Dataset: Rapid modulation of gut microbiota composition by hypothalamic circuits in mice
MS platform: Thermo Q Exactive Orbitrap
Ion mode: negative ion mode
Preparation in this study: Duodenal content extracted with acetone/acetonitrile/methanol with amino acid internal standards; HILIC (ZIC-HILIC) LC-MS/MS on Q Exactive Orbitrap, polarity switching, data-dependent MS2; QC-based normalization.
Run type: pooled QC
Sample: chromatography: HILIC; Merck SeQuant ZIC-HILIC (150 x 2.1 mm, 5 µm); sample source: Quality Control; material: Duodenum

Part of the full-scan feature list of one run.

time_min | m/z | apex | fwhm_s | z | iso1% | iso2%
7.28 | 236.9714 | 2.1e5 | 16 | - | - | -
7.28 | 80.9640 | 1.5e5 | 26 | - | - | -
7.28 | 150.0363 | 1.4e5 | 59 | - | - | -
7.28 | 79.9569 | 7.9e4 | 20 | - | - | -
7.28 | 159.0673 | 7.9e4 | 75 | - | - | -
7.28 | 281.0158 | 7.3e4 | 29 | - | - | -
7.28 | 161.0104 | 5.7e4 | 65 | - | - | -
7.28 | 136.0528 | 5.0e4 | 46 | - | - | -
7.28 | 162.8950 | 4.8e4 | 42 | - | - | -
7.28 | 325.2383 | 4.2e4 | 29 | - | - | -
7.28 | 143.0361 | 3.3e4 | 36 | - | - | -
7.34 | 197.0675 | 6.0e5 | 13 | - | - | -
7.34 | 68.9955 | 5.9e5 | 23 | - | - | -
7.34 | 151.0623 | 4.5e5 | 13 | - | - | -
7.34 | 313.0234 | 2.5e5 | 16 | - | - | -
7.34 | 96.0099 | 1.6e5 | 72 | - | - | -
7.34 | 360.0967 | 1.4e5 | 16 | - | - | -
7.34 | 254.9816 | 1.3e5 | 20 | - | - | -
7.34 | 279.2328 | 1.0e5 | 78 | - | - | -
7.34 | 241.9801 | 9.6e4 | 13 | - | - | -
7.34 | 116.9085 | 9.3e4 | 42 | - | - | -
7.34 | 84.0096 | 8.2e4 | 72 | - | - | -
7.34 | 151.9999 | 4.5e4 | 62 | - | - | -
7.34 | 245.9473 | 4.3e4 | 46 | - | - | -
7.34 | 164.0520 | 2.7e4 | 20 | - | - | -
7.39 | 305.0472 | 2.2e5 | 13 | - | - | -
7.39 | 133.0205 | 7.2e4 | 33 | - | - | -
7.39 | 172.0991 | 7.1e4 | 55 | - | - | -
7.39 | 838.5621 | 5.0e4 | 20 | - | - | -
7.39 | 173.0829 | 5.0e4 | 29 | - | - | -
7.39 | 171.0673 | 4.8e4 | 36 | - | - | -
7.39 | 813.5492 | 4.4e4 | 20 | - | - | -
7.39 | 137.0005 | 4.3e4 | 49 | - | - | -
7.39 | 136.0357 | 4.3e4 | 46 | - | - | -
7.44 | 134.0189 | 4.1e5 | 55 | - | - | -
7.44 | 503.1778 | 2.5e5 | 10 | - | - | -
7.44 | 135.0197 | 1.0e5 | 49 | - | - | -
7.44 | 138.0321 | 8.5e4 | 49 | - | - | -
7.44 | 124.0165 | 8.3e4 | 72 | - | - | -
7.44 | 255.0124 | 7.6e4 | 23 | - | - | -
7.44 | 69.0095 | 6.7e4 | 62 | - | - | -
7.44 | 133.0104 | 6.6e4 | 16 | - | - | -
7.44 | 115.0161 | 4.3e4 | 42 | - | - | -
7.44 | 124.0417 | 3.5e4 | 20 | - | - | -
7.50 | 283.0781 | 4.2e5 | 13 | - | - | -
7.50 | 266.0880 | 2.6e5 | 13 | - | - | -
7.50 | 359.0654 | 2.4e5 | 13 | - | - | -
7.50 | 256.0593 | 2.0e5 | 13 | - | - | -
7.50 | 207.9947 | 1.1e5 | 23 | - | - | -
7.50 | 142.9829 | 8.3e4 | 42 | - | - | -
7.50 | 154.9997 | 7.6e4 | 33 | - | - | -
7.50 | 82.9465 | 7.0e4 | 49 | - | - | -
7.50 | 63.9926 | 6.5e4 | 68 | - | - | -
7.50 | 126.9063 | 6.0e4 | 65 | - | - | -
7.50 | 91.0191 | 5.5e4 | 72 | - | - | -
7.50 | 133.0518 | 3.8e4 | 29 | - | - | -
7.50 | 158.9923 | 3.8e4 | 36 | - | - | -
7.55 | 126.9885 | 5.2e5 | 13 | - | - | -
7.55 | 152.0034 | 4.1e5 | 13 | - | - | -
7.55 | 82.9724 | 2.9e5 | 45 | - | - | -
7.55 | 72.9933 | 1.0e5 | 32 | - | - | -
7.55 | 138.8613 | 8.8e4 | 45 | - | - | -
7.55 | 96.9611 | 5.7e4 | 55 | - | - | -
7.55 | 182.9232 | 5.2e4 | 65 | - | - | -
7.55 | 158.0105 | 4.9e4 | 52 | - | - | -
7.55 | 116.9299 | 4.6e4 | 36 | - | - | -
7.55 | 277.0654 | 3.8e4 | 13 | - | - | -
7.55 | 229.0852 | 3.2e4 | 13 | - | - | -
7.61 | 187.0386 | 3.9e5 | 13 | - | - | -
7.61 | 91.0274 | 2.7e5 | 65 | - | - | -
7.61 | 182.9983 | 2.3e5 | 62 | - | - | -
7.61 | 214.0575 | 2.2e5 | 13 | - | - | -
7.61 | 227.0087 | 1.6e5 | 20 | - | - | -
7.61 | 189.0359 | 1.1e5 | 23 | - | - | -
7.61 | 155.8753 | 9.1e4 | 16 | - | - | -
7.61 | 187.9426 | 9.0e4 | 55 | - | - | -
7.61 | 272.0257 | 8.8e4 | 16 | - | - | -
7.61 | 168.9821 | 7.8e4 | 49 | - | - | -
7.61 | 92.0106 | 7.7e4 | 20 | - | - | -
7.61 | 88.9886 | 5.8e4 | 20 | - | - | -
7.61 | 122.0260 | 4.8e4 | 46 | - | - | -
7.61 | 138.9719 | 4.7e4 | 65 | - | - | -
7.61 | 112.9911 | 4.7e4 | 20 | - | - | -
7.61 | 159.9731 | 4.5e4 | 13 | - | - | -
7.61 | 189.9324 | 4.1e4 | 20 | - | - | -
7.61 | 185.0233 | 3.9e4 | 16 | - | - | -
7.61 | 112.0166 | 3.9e4 | 23 | - | - | -
7.66 | 498.2888 | 1.2e5 | 26 | - | - | -
7.66 | 232.9320 | 8.2e4 | 39 | - | - | -
7.66 | 248.9220 | 6.9e4 | 16 | - | - | -
7.66 | 242.0521 | 6.2e4 | 36 | - | - | -
7.66 | 137.0256 | 6.1e4 | 88 | - | - | -
7.66 | 171.0786 | 4.7e4 | 95 | - | - | -
7.72 | 136.8644 | 5.1e5 | 42 | - | - | -
7.72 | 229.1560 | 3.4e5 | 16 | - | - | -
7.72 | 192.0346 | 2.6e5 | 23 | - | - | -
7.72 | 157.8729 | 6.8e4 | 26 | - | - | -
7.77 | 367.0523 | 6.0e5 | 13 | - | - | -
7.77 | 599.3203 | 4.4e5 | 10 | - | - | -
7.77 | 315.0392 | 2.7e5 | 13 | - | - | -
7.77 | 276.0359 | 2.6e5 | 19 | - | - | -
7.77 | 239.0776 | 1.1e5 | 19 | - | - | -
7.77 | 253.0313 | 9.6e4 | 26 | - | - | -
7.77 | 256.9488 | 7.5e4 | 16 | - | - | -
7.77 | 166.0157 | 7.1e4 | 88 | - | - | -
7.77 | 187.0985 | 6.1e4 | 72 | - | - | -
7.77 | 191.9949 | 4.9e4 | 52 | - | - | -
7.77 | 327.2331 | 4.7e4 | 68 | - | - | -
7.77 | 281.2485 | 4.2e4 | 62 | - | - | -
7.77 | 134.0506 | 3.4e4 | 84 | - | - | -
7.82 | 174.0179 | 6.1e5 | 13 | - | - | -
7.82 | 302.9680 | 6.0e5 | 13 | - | - | -
7.82 | 87.0094 | 3.8e5 | 23 | - | - | -
7.82 | 571.2889 | 3.6e5 | 10 | - | - | -
7.82 | 304.9650 | 2.9e5 | 13 | - | - | -
7.82 | 321.0465 | 2.1e5 | 19 | - | - | -
7.82 | 338.9264 | 1.9e5 | 16 | - | - | -
7.82 | 273.0202 | 1.9e5 | 36 | - | - | -
7.82 | 336.9293 | 1.7e5 | 16 | - | - | -
7.82 | 690.3201 | 1.4e5 | 13 | - | - | -
7.82 | 127.0049 | 1.2e5 | 10 | - | - | -
7.82 | 296.9816 | 1.2e5 | 36 | - | - | -
7.82 | 315.9530 | 1.1e5 | 13 | - | - | -
7.82 | 355.0099 | 1.1e5 | 13 | - | - | -
7.82 | 274.9493 | 1.1e5 | 16 | - | - | -
7.82 | 220.0831 | 1.0e5 | 19 | - | - | -
7.82 | 121.0308 | 8.4e4 | 75 | - | - | -
7.82 | 90.9938 | 8.0e4 | 49 | - | - | -
7.82 | 254.9509 | 7.8e4 | 13 | - | - | -
7.82 | 125.0368 | 7.0e4 | 75 | - | - | -
7.82 | 313.2385 | 5.0e4 | 95 | - | - | -
7.88 | 71.0139 | 5.0e5 | 39 | - | - | -
7.88 | 243.0623 | 4.0e5 | 13 | - | - | -
7.88 | 266.0878 | 3.8e5 | 19 | - | - | -
7.88 | 90.9811 | 2.9e5 | 68 | - | - | -
7.88 | 227.1407 | 2.5e5 | 16 | - | - | -
7.88 | 207.0517 | 2.1e5 | 26 | - | - | -
7.88 | 113.0258 | 1.4e5 | 23 | - | - | -
7.88 | 183.0569 | 5.6e4 | 49 | - | - | -
7.88 | 153.0317 | 5.4e4 | 72 | - | - | -
7.88 | 203.9372 | 4.7e4 | 49 | - | - | -
7.88 | 132.8718 | 4.6e4 | 29 | - | - | -
7.93 | 190.9293 | 4.7e5 | 42 | - | - | -
7.93 | 204.1248 | 3.5e5 | 10 | - | - | -
7.93 | 204.0307 | 2.8e5 | 10 | - | - | -
7.93 | 146.9399 | 1.6e5 | 39 | - | - | -
7.93 | 226.0129 | 9.7e4 | 26 | - | - | -
7.93 | 289.6177 | 8.6e4 | 13 | - | - | -
7.93 | 399.2618 | 8.6e4 | 16 | - | - | -
7.93 | 197.0130 | 6.9e4 | 26 | - | - | -
7.93 | 192.9296 | 6.3e4 | 29 | - | - | -
7.93 | 229.9375 | 6.2e4 | 45 | - | - | -
7.93 | 172.9591 | 5.4e4 | 10 | - | - | -
7.93 | 154.0157 | 5.1e4 | 55 | - | - | -
7.93 | 326.2088 | 4.6e4 | 16 | - | - | -
7.93 | 145.0629 | 4.2e4 | 26 | - | - | -
7.98 | 578.2462 | 4.5e5 | 13 | - | - | -
7.98 | 314.2085 | 3.7e5 | 16 | - | - | -
7.98 | 73.9708 | 5.0e4 | 62 | - | - | -
7.98 | 172.0271 | 3.8e4 | 20 | - | - | -
7.98 | 325.2385 | 3.3e4 | 36 | - | - | -
8.04 | 155.0110 | 4.5e5 | 10 | - | - | -
8.04 | 82.9614 | 4.2e5 | 10 | - | - | -
8.09 | 856.6030 | 1.6e5 | 20 | - | - | -
8.21 | 385.2458 | 2.2e5 | 16 | - | - | -
8.21 | 256.0938 | 1.1e5 | 13 | - | - | -
8.21 | 185.0937 | 1.6e4 | 20 | - | - | -
8.26 | 524.2984 | 2.6e5 | 19 | - | - | -
8.26 | 498.2895 | 9.0e4 | 19 | - | - | -
8.32 | 397.2459 | 2.5e5 | 16 | - | - | -
8.32 | 792.5349 | 6.8e4 | 23 | - | - | -
8.32 | 441.2720 | 6.6e4 | 13 | - | - | -
8.32 | 90.9836 | 5.4e4 | 39 | - | - | -
8.32 | 514.3242 | 5.1e4 | 13 | - | - | -
8.32 | 91.0168 | 5.0e4 | 16 | - | - | -
8.37 | 217.0302 | 3.5e5 | 19 | - | - | -
8.37 | 134.8664 | 3.1e5 | 13 | - | - | -
8.37 | 268.0824 | 2.7e5 | 13 | - | - | -
8.37 | 358.1985 | 2.5e5 | 13 | - | - | -
8.37 | 182.9829 | 2.2e5 | 35 | - | - | -
8.37 | 332.1647 | 1.7e5 | 13 | - | - | -
8.37 | 778.5633 | 1.7e5 | 13 | 1 | 57 | -
8.37 | 429.2721 | 9.3e4 | 13 | - | - | -
8.37 | 378.2035 | 8.2e4 | 26 | - | - | -
8.37 | 92.0107 | 5.9e4 | 42 | - | - | -
8.37 | 114.0209 | 4.8e4 | 29 | - | - | -
8.37 | 475.2196 | 4.8e4 | 10 | - | - | -
8.37 | 132.0315 | 4.1e4 | 16 | - | - | -
8.42 | 295.6091 | 3.3e5 | 19 | 2 | 43 | -
8.42 | 213.1250 | 3.0e5 | 9 | - | - | -
8.42 | 592.2248 | 7.9e4 | 19 | - | - | -
8.42 | 138.0320 | 6.5e4 | 35 | - | - | -
8.47 | 273.0200 | 3.1e5 | 13 | - | - | -
8.47 | 248.1141 | 3.0e5 | 13 | - | - | -
8.47 | 188.0935 | 1.9e5 | 16 | - | - | -
8.47 | 334.1773 | 1.8e5 | 22 | - | - | -
8.47 | 144.1041 | 1.8e5 | 9 | - | - | -
8.47 | 140.0114 | 5.7e4 | 29 | - | - | -
8.47 | 289.0155 | 4.0e4 | 25 | - | - | -
8.47 | 235.9266 | 3.9e4 | 29 | - | - | -
